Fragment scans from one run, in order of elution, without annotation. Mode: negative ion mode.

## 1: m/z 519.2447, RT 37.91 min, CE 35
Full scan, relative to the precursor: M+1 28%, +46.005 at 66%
mz = [207.078,501.322,387.172,277.194,500.343,160.992,461.295,189.152,474.337,225.025,488.385,179.043,475.288,261.228,404.339,457.342,403.369,369.325,373.360,278.227,431.173,163.054,510.300,390.223,190.971,148.916,255.942,293.081]
h = [100,87,72,59,56,41,39,36,32,29,22,17,16,13,13,9,8,8,8,8,7,7,7,6,6,6,6,6]

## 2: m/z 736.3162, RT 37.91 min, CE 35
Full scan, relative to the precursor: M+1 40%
mz = [718.361,607.394,589.347,520.327,559.472,688.449,571.307]
h = [100,69,42,9,7,6,6]

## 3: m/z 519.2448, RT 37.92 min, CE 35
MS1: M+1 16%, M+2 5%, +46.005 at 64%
mz = [207.134,501.362,387.185,277.161,500.246,225.124,461.247,474.316,189.155,161.015,475.407,178.850,233.048,488.518,403.278,404.323,261.121,457.272,278.231,431.173,191.047,489.406,163.107,292.768,389.674,502.341,243.202,509.399]
h = [100,77,73,58,53,33,30,30,27,26,22,15,15,14,12,12,12,12,9,7,7,7,7,6,6,5,5,5]

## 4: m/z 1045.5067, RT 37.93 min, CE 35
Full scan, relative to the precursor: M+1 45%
mz = [1027.471,1028.475,797.415,1001.567,983.457,926.521,1002.606,1010.457,1009.507,984.601,798.525,944.476,927.461,997.514,945.489,779.413,1015.529,753.492,998.481,965.478,698.579,1016.492,966.557,803.452,780.441,767.399,785.496,754.461]
h = [100,72,40,32,26,24,23,20,20,19,18,16,14,13,13,11,11,10,9,9,9,8,7,7,6,6,5,5]

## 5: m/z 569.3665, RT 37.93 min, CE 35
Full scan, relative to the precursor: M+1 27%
mz = [524.391,525.513,242.236,551.466,550.804,379.380]
h = [100,65,64,17,7,4]

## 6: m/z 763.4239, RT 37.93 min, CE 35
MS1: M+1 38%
mz = [746.294,520.469,243.210,519.612,244.285,747.434,720.486,754.964,724.694,728.424]
h = [100,63,39,39,13,12,12,9,8,4]

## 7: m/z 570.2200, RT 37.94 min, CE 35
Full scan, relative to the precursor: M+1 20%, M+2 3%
mz = [242.231,525.386,291.133,552.299,551.430,526.406,553.372,243.199,341.345,536.097,379.341,423.316]
h = [100,77,50,27,25,20,16,11,7,6,6,5]

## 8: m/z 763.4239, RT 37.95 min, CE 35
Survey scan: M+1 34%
mz = [519.294,243.166,745.423,744.522]
h = [100,45,18,13]

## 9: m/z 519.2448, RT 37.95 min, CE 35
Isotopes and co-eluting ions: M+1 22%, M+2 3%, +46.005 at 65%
mz = [207.085,387.281,501.377,161.010,225.105,500.357,475.356,461.352,189.093,179.003,163.168,277.045,369.202,278.189,429.292,403.208,191.044,488.445,290.961,233.047,474.322,404.378,457.386]
h = [100,57,49,43,28,21,20,19,18,14,11,8,7,6,5,5,5,5,5,5,4,4,4]

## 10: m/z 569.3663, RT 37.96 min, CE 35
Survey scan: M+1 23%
mz = [524.388,242.189,525.443,551.514]
h = [100,52,47,13]

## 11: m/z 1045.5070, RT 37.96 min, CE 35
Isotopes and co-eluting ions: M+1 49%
mz = [1028.516,1027.485,1002.590,797.519,798.449,984.525,1001.491,1010.607,927.533,1009.621,983.568,926.444,944.501,945.628,1016.536,998.562,803.409,966.618,698.407,1015.444,997.550,753.563,965.531,780.481,754.542,909.496,779.441,767.411]
h = [100,85,39,36,34,33,31,30,25,23,22,20,14,13,13,11,11,11,9,9,9,9,8,8,8,7,7,6]

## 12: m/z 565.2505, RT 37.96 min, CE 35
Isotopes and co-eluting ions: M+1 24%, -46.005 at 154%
mz = [520.352,546.323,463.312,502.307,547.532,521.284,503.329,464.399,229.001,534.285,334.187,556.903,185.000,221.087,241.187]
h = [100,61,56,47,33,22,17,16,9,8,8,8,7,7,5]

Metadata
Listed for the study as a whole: food metagenome, blank sample
Instrument: LTQ-FT (Thermo Fisher Scientific)
Run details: organism: food metagenome; food: Natto
Dataset: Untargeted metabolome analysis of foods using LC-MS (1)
